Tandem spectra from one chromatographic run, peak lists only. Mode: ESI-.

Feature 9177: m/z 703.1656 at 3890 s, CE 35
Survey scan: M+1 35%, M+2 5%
|| Ion m/z || RA ||
|| 451.3677 || 4 ||
|| 452.1824 || 3 ||
|| 616.1313 || 2 ||
|| 617.2233 || 2 ||
|| 618.0371 || 4 ||
|| 657.3388 || 3 ||
|| 658.6149 || 8 ||
|| 659.4163 || 24 ||
|| 660.2135 || 100 ||

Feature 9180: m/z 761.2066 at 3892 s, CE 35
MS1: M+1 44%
|| Ion m/z || RA ||
|| 409.2141 || 18 ||
|| 427.1768 || 47 ||
|| 451.1571 || 7 ||
|| 453.1657 || 11 ||
|| 469.2513 || 17 ||
|| 471.1662 || 6 ||
|| 495.2311 || 6 ||
|| 509.2196 || 16 ||
|| 571.1163 || 65 ||
|| 573.1463 || 73 ||
|| 597.0833 || 4 ||
|| 615.1554 || 100 ||
|| 617.1575 || 47 ||
|| 655.3193 || 32 ||
|| 659.1274 || 12 ||
|| 698.8696 || 7 ||
|| 714.6693 || 7 ||
|| 716.9965 || 24 ||

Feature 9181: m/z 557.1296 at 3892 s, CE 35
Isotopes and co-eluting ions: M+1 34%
|| Ion m/z || RA ||
|| 349.1677 || 2 ||
|| 471.1354 || 4 ||
|| 513.1082 || 100 ||

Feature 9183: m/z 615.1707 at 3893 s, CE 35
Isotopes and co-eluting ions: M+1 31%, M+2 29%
|| Ion m/z || RA ||
|| 349.2238 || 12 ||
|| 380.2341 || 12 ||
|| 427.4092 || 17 ||
|| 428.1890 || 41 ||
|| 452.1379 || 28 ||
|| 469.1631 || 43 ||
|| 470.2201 || 94 ||
|| 472.2040 || 100 ||
|| 510.2432 || 17 ||
|| 513.4302 || 12 ||
|| 554.1136 || 47 ||
|| 555.1373 || 13 ||
|| 569.7128 || 10 ||
|| 571.6700 || 13 ||
|| 572.3978 || 21 ||
|| 573.1853 || 13 ||
|| 580.3480 || 13 ||
|| 597.5739 || 19 ||

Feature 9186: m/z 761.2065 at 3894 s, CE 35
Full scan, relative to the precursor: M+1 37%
|| Ion m/z || RA ||
|| 410.2170 || 10 ||
|| 427.3303 || 29 ||
|| 428.1771 || 28 ||
|| 452.2428 || 9 ||
|| 510.2232 || 15 ||
|| 571.1684 || 28 ||
|| 572.0975 || 45 ||
|| 573.3610 || 18 ||
|| 574.2377 || 64 ||
|| 615.0998 || 46 ||
|| 616.1738 || 100 ||
|| 617.0391 || 9 ||
|| 618.0790 || 46 ||
|| 621.2431 || 10 ||
|| 656.3376 || 26 ||
|| 716.9026 || 9 ||
|| 718.1397 || 23 ||
|| 743.3392 || 13 ||

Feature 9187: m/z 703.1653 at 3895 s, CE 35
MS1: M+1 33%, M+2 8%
|| Ion m/z || RA ||
|| 451.2959 || 4 ||
|| 452.2049 || 8 ||
|| 616.2604 || 6 ||
|| 618.1126 || 4 ||
|| 657.9363 || 2 ||
|| 659.4277 || 34 ||
|| 660.0781 || 100 ||
|| 681.7770 || 5 ||
|| 686.0100 || 2 ||

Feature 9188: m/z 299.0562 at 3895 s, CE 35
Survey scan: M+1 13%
|| Ion m/z || RA ||
|| 284.0400 || 100 ||

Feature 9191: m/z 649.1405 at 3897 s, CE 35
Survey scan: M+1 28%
|| Ion m/z || RA ||
|| 589.2010 || 2 ||
|| 605.1819 || 100 ||
|| 630.6085 || 5 ||

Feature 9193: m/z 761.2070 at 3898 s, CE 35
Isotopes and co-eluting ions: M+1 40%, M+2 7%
|| Ion m/z || RA ||
|| 409.3169 || 15 ||
|| 410.3004 || 12 ||
|| 427.2532 || 39 ||
|| 428.2345 || 52 ||
|| 469.1230 || 10 ||
|| 510.2831 || 18 ||
|| 571.3029 || 46 ||
|| 572.1883 || 50 ||
|| 573.2187 || 24 ||
|| 574.2495 || 65 ||
|| 615.2191 || 32 ||
|| 616.1686 || 100 ||
|| 617.3221 || 18 ||
|| 618.1031 || 49 ||
|| 656.0735 || 40 ||
|| 700.1511 || 10 ||
|| 718.2365 || 28 ||
|| 743.3536 || 10 ||

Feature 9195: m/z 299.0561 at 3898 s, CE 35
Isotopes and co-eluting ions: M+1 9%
|| Ion m/z || RA ||
|| 281.2921 || 2 ||
|| 283.9769 || 100 ||

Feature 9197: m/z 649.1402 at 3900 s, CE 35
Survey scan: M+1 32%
|| Ion m/z || RA ||
|| 604.1638 || 3 ||
|| 605.2585 || 100 ||

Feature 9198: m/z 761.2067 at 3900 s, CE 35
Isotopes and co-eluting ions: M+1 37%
|| Ion m/z || RA ||
|| 409.1377 || 9 ||
|| 427.1761 || 19 ||
|| 428.2187 || 31 ||
|| 451.3565 || 11 ||
|| 469.3104 || 8 ||
|| 470.4144 || 12 ||
|| 571.4200 || 23 ||
|| 572.1785 || 39 ||
|| 573.2255 || 18 ||
|| 574.2141 || 76 ||
|| 615.2784 || 34 ||
|| 616.1472 || 100 ||
|| 617.1481 || 11 ||
|| 618.0893 || 40 ||
|| 656.2601 || 22 ||
|| 699.9168 || 10 ||
|| 718.1536 || 14 ||
|| 743.3962 || 8 ||

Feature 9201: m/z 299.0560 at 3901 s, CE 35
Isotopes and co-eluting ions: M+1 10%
|| Ion m/z || RA ||
|| 255.3081 || 3 ||
|| 284.0247 || 100 ||

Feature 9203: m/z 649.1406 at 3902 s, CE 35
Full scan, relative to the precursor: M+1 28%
|| Ion m/z || RA ||
|| 588.9816 || 3 ||
|| 605.1398 || 100 ||
|| 606.3502 || 7 ||
|| 630.6489 || 3 ||
|| 631.4193 || 3 ||

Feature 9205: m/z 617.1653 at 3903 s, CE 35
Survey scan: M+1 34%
|| Ion m/z || RA ||
|| 211.2105 || 4 ||
|| 217.1055 || 2 ||
|| 289.1823 || 6 ||
|| 409.1095 || 100 ||
|| 453.2463 || 16 ||
|| 469.8307 || 3 ||
|| 471.1473 || 9 ||
|| 571.0856 || 4 ||
|| 573.1947 || 60 ||
|| 598.4904 || 3 ||
|| 599.4135 || 5 ||

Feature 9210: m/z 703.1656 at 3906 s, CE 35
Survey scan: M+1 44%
|| Ion m/z || RA ||
|| 451.2023 || 4 ||
|| 615.1666 || 4 ||
|| 617.2986 || 3 ||
|| 659.0270 || 100 ||

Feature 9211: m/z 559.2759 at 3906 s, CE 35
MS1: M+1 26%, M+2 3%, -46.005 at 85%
|| Ion m/z || RA ||
|| 475.0469 || 3 ||
|| 499.3957 || 3 ||
|| 513.2500 || 100 ||
|| 515.1127 || 19 ||
|| 540.4870 || 5 ||

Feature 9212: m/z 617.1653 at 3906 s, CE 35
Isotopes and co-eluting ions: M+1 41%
|| Ion m/z || RA ||
|| 211.1718 || 4 ||
|| 289.0356 || 2 ||
|| 409.2593 || 100 ||
|| 453.0888 || 15 ||
|| 471.2161 || 10 ||
|| 515.0362 || 2 ||
|| 556.7991 || 5 ||
|| 571.1948 || 4 ||
|| 573.2775 || 51 ||
|| 598.4008 || 2 ||
|| 599.4267 || 5 ||

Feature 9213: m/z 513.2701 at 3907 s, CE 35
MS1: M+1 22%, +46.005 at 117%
|| Ion m/z || RA ||
|| 149.0393 || 8 ||
|| 163.0453 || 46 ||
|| 191.0930 || 15 ||
|| 250.8684 || 2 ||
|| 293.3018 || 5 ||
|| 349.2322 || 100 ||
|| 395.4598 || 3 ||
|| 433.3892 || 4 ||
|| 445.2144 || 4 ||
|| 453.4211 || 8 ||
|| 467.0621 || 17 ||
|| 468.7758 || 13 ||
|| 469.3777 || 46 ||
|| 470.5508 || 6 ||
|| 476.2641 || 2 ||
|| 491.7465 || 6 ||
|| 493.0045 || 3 ||
|| 495.0706 || 7 ||

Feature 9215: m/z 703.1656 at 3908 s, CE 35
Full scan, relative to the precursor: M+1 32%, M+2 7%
|| Ion m/z || RA ||
|| 451.2397 || 5 ||
|| 615.2421 || 3 ||
|| 617.0705 || 3 ||
|| 659.0786 || 100 ||

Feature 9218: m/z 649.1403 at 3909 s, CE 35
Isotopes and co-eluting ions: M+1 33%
|| Ion m/z || RA ||
|| 299.3193 || 2 ||
|| 320.2422 || 3 ||
|| 534.1057 || 2 ||
|| 546.2681 || 2 ||
|| 560.0475 || 3 ||
|| 561.4415 || 4 ||
|| 586.4919 || 2 ||
|| 603.3785 || 4 ||
|| 604.1782 || 3 ||
|| 605.5052 || 13 ||
|| 606.2698 || 100 ||
|| 632.0021 || 6 ||

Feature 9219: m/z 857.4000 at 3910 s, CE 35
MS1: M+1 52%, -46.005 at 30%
|| Ion m/z || RA ||
|| 445.1663 || 59 ||
|| 563.4661 || 25 ||
|| 591.2398 || 76 ||
|| 620.0642 || 33 ||
|| 654.5515 || 48 ||
|| 660.3314 || 19 ||
|| 681.3024 || 49 ||
|| 695.3278 || 25 ||
|| 724.9982 || 100 ||
|| 734.6765 || 52 ||
|| 754.9962 || 21 ||
|| 763.1277 || 35 ||
|| 793.8727 || 30 ||
|| 810.9348 || 20 ||
|| 813.0025 || 51 ||
|| 825.4045 || 20 ||
|| 835.3193 || 22 ||
|| 839.2885 || 61 ||

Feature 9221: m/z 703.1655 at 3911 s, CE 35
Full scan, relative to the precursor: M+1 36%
|| Ion m/z || RA ||
|| 451.1344 || 6 ||
|| 615.1854 || 3 ||
|| 617.1815 || 4 ||
|| 659.0694 || 100 ||

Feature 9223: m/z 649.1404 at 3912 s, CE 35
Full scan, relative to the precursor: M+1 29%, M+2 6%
|| Ion m/z || RA ||
|| 268.1953 || 3 ||
|| 314.1408 || 7 ||
|| 477.6791 || 3 ||
|| 554.6182 || 3 ||
|| 577.8039 || 3 ||
|| 588.8602 || 3 ||
|| 604.3459 || 20 ||
|| 605.5955 || 17 ||
|| 606.2814 || 100 ||
|| 622.6205 || 5 ||
|| 629.3218 || 8 ||
|| 629.9825 || 2 ||
|| 631.2227 || 4 ||
|| 635.5753 || 4 ||
|| 641.3621 || 5 ||

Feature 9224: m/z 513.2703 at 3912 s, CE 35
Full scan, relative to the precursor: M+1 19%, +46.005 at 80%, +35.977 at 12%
|| Ion m/z || RA ||
|| 148.9018 || 5 ||
|| 163.0229 || 49 ||
|| 191.0746 || 4 ||
|| 216.1133 || 2 ||
|| 220.8184 || 3 ||
|| 250.8579 || 4 ||
|| 291.0823 || 3 ||
|| 293.2283 || 5 ||
|| 325.1363 || 5 ||
|| 349.1710 || 100 ||
|| 367.2452 || 4 ||
|| 424.8622 || 2 ||
|| 453.1064 || 2 ||
|| 467.2422 || 17 ||
|| 469.2882 || 32 ||
|| 479.3480 || 7 ||
|| 495.2689 || 20 ||
|| 499.2948 || 3 ||

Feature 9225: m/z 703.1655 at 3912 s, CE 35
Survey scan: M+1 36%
|| Ion m/z || RA ||
|| 451.3074 || 4 ||
|| 452.2167 || 6 ||
|| 618.0510 || 4 ||
|| 659.0058 || 17 ||
|| 660.1117 || 100 ||

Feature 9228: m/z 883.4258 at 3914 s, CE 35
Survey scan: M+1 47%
|| Ion m/z || RA ||
|| 266.2575 || 5 ||
|| 484.3402 || 3 ||
|| 502.2552 || 22 ||
|| 520.4246 || 2 ||
|| 589.5056 || 3 ||
|| 734.4754 || 26 ||
|| 752.5882 || 5 ||
|| 766.0010 || 4 ||
|| 766.6953 || 4 ||
|| 796.2996 || 16 ||
|| 821.3371 || 70 ||
|| 822.2570 || 2 ||
|| 835.2315 || 8 ||
|| 839.3499 || 14 ||
|| 853.3905 || 99 ||
|| 865.2449 || 100 ||

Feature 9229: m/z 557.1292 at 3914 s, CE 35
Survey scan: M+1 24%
|| Ion m/z || RA ||
|| 471.1413 || 4 ||
|| 513.1486 || 100 ||

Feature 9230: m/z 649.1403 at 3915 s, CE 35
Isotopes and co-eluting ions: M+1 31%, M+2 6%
|| Ion m/z || RA ||
|| 283.2469 || 6 ||
|| 477.3613 || 4 ||
|| 488.1179 || 2 ||
|| 517.1383 || 5 ||
|| 565.0620 || 3 ||
|| 602.7878 || 3 ||
|| 604.4337 || 7 ||
|| 605.4854 || 37 ||
|| 606.3612 || 100 ||
|| 618.0923 || 8 ||
|| 619.3763 || 2 ||
|| 621.2897 || 3 ||
|| 626.2200 || 16 ||
|| 627.0403 || 4 ||
|| 630.4286 || 3 ||
|| 632.3517 || 10 ||

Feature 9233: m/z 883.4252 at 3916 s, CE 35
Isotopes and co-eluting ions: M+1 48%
|| Ion m/z || RA ||
|| 266.2123 || 6 ||
|| 483.9958 || 3 ||
|| 502.2292 || 15 ||
|| 520.3343 || 4 ||
|| 589.3806 || 2 ||
|| 734.2498 || 24 ||
|| 752.3679 || 3 ||
|| 766.3613 || 10 ||
|| 778.3867 || 7 ||
|| 795.7808 || 4 ||
|| 796.4665 || 15 ||
|| 809.4365 || 2 ||
|| 821.3934 || 60 ||
|| 835.3834 || 5 ||
|| 838.7990 || 2 ||
|| 839.4521 || 12 ||
|| 853.3371 || 100 ||
|| 865.4465 || 89 ||

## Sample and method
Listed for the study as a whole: Petroselinum crispum, blank sample
Mass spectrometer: LTQ-FT (Thermo Fisher Scientific)
Run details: tissue: shoot; cultivar: Paramount; treatment: greenhouse grown; organism: Petroselinum crispum
Study: LC-MS analysis of parsley
Repository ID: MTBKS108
